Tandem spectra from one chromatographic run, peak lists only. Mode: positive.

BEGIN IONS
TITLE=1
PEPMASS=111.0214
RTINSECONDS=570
100.012 100
END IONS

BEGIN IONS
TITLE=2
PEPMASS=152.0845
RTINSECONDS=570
111.069 47
112.077 34
114.955 17
134.072 44
135.056 29
152.087 100
END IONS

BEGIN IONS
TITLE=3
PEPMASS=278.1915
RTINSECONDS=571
105.068 28
142.914 29
191.080 26
192.097 3
200.142 24
208.893 22
228.895 11
234.138 16
256.883 20
261.889 14
278.192 100
END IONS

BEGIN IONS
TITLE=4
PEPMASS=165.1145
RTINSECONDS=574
80.950 45
124.071 55
124.089 100
127.080 53
137.974 55
148.088 37
149.075 60
END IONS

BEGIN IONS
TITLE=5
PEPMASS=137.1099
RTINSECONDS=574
136.074 15
136.093 64
137.069 39
137.108 100
END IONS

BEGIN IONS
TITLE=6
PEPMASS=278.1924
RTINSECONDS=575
90.969 17
100.075 15
127.835 4
207.118 16
233.142 14
233.902 12
234.134 18
237.102 14
278.191 100
END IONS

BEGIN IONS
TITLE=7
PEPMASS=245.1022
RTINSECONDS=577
107.967 100
161.962 72
181.056 61
END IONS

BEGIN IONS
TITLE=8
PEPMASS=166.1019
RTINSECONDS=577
82.935 39
123.089 55
124.088 100
125.083 46
140.116 43
END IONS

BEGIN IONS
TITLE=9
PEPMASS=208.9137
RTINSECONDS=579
82.944 50
149.076 26
150.063 28
166.098 44
190.901 100
208.916 34
END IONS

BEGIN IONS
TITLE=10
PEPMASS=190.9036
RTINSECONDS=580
125.070 100
149.083 82
END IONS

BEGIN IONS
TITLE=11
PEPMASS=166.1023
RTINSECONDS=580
124.087 100
147.950 52
149.093 57
END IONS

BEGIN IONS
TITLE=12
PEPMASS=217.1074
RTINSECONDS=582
80.949 11
217.106 100
END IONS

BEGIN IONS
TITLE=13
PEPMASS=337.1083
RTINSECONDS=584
96.013 15
132.989 4
252.207 13
261.082 3
267.922 14
268.964 12
303.078 8
337.106 100
END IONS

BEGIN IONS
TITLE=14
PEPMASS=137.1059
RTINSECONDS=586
96.039 23
137.105 100
END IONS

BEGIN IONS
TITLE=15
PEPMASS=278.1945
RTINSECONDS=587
179.079 44
210.036 31
218.109 100
233.133 88
END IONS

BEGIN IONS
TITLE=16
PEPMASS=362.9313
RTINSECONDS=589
90.978 16
148.965 20
158.966 12
191.070 30
192.114 18
226.955 100
227.086 11
294.945 21
296.274 25
296.863 18
306.212 21
336.097 9
361.143 18
361.216 18
361.365 9
END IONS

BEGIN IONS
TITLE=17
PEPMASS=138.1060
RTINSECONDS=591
80.945 8
95.087 18
96.048 20
138.104 100
END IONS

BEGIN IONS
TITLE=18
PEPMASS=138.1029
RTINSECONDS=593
137.091 21
137.108 72
138.104 100
END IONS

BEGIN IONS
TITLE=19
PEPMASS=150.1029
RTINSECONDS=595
109.079 35
150.105 100
END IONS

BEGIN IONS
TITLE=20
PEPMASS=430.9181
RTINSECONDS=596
158.962 19
173.074 5
196.037 4
226.952 100
226.995 6
227.957 6
240.915 4
294.947 11
327.086 4
362.931 8
428.724 2
429.286 6
429.303 8
END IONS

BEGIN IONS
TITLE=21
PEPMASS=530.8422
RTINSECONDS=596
123.122 20
158.964 14
202.990 10
226.952 100
346.785 15
361.688 5
362.924 10
364.819 13
463.196 7
END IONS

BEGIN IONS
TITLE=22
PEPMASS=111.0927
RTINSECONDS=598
95.062 5
111.093 100
END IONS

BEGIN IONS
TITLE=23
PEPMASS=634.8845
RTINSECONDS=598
226.955 100
322.863 21
324.814 17
330.954 15
334.790 27
362.928 42
366.866 12
387.763 23
430.907 30
445.193 14
458.806 15
461.262 23
466.807 22
478.768 17
498.910 24
550.765 24
571.709 16
587.779 19
597.719 26
604.768 17
620.659 13
625.842 20
END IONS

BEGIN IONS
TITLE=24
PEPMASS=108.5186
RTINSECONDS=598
78.997 18
87.005 20
88.021 7
89.963 40
90.948 23
92.054 18
96.009 18
97.008 12
98.014 100
100.012 39
106.015 8
107.017 39
END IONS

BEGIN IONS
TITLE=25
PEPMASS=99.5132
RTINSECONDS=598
74.939 8
76.931 9
79.000 13
79.015 13
87.038 8
88.004 63
88.023 100
88.970 10
97.011 83
97.030 26
98.008 17
END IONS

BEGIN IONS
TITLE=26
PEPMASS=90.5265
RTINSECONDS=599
79.018 66
80.114 1
85.979 2
88.023 100
END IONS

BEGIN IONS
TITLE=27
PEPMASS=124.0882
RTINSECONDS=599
87.954 4
88.953 16
89.942 5
93.956 6
105.004 17
106.943 6
106.961 2
120.977 2
124.089 100
END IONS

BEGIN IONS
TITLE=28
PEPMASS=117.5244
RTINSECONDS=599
84.960 100
98.963 43
100.023 30
END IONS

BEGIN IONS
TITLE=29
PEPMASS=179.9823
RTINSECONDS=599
76.957 10
84.958 13
110.958 9
114.959 9
116.975 24
117.981 20
125.965 10
129.985 10
132.968 16
133.971 11
139.966 8
143.971 18
144.004 9
157.974 9
158.971 16
161.969 94
162.012 14
162.995 11
163.963 11
167.984 14
175.983 17
179.982 100
END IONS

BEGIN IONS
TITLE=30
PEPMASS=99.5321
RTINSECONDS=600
78.997 6
79.019 20
80.020 4
80.993 5
82.995 6
87.005 27
88.003 5
88.023 100
89.000 5
90.004 6
90.948 7
91.026 4
96.010 23
97.029 82
98.010 6
END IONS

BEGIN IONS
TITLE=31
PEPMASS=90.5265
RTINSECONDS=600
79.017 71
87.003 3
88.023 100
END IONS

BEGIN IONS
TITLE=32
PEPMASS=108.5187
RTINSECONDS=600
79.020 61
86.009 58
87.002 58
88.009 44
88.026 59
89.963 38
90.953 65
96.013 59
97.010 57
98.010 100
99.012 53
102.992 24
106.018 44
END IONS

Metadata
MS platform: maXis
Run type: pooled QC
Method: C18 reverse phase, ESI positive, maXis
Title: Shiseido skin samples
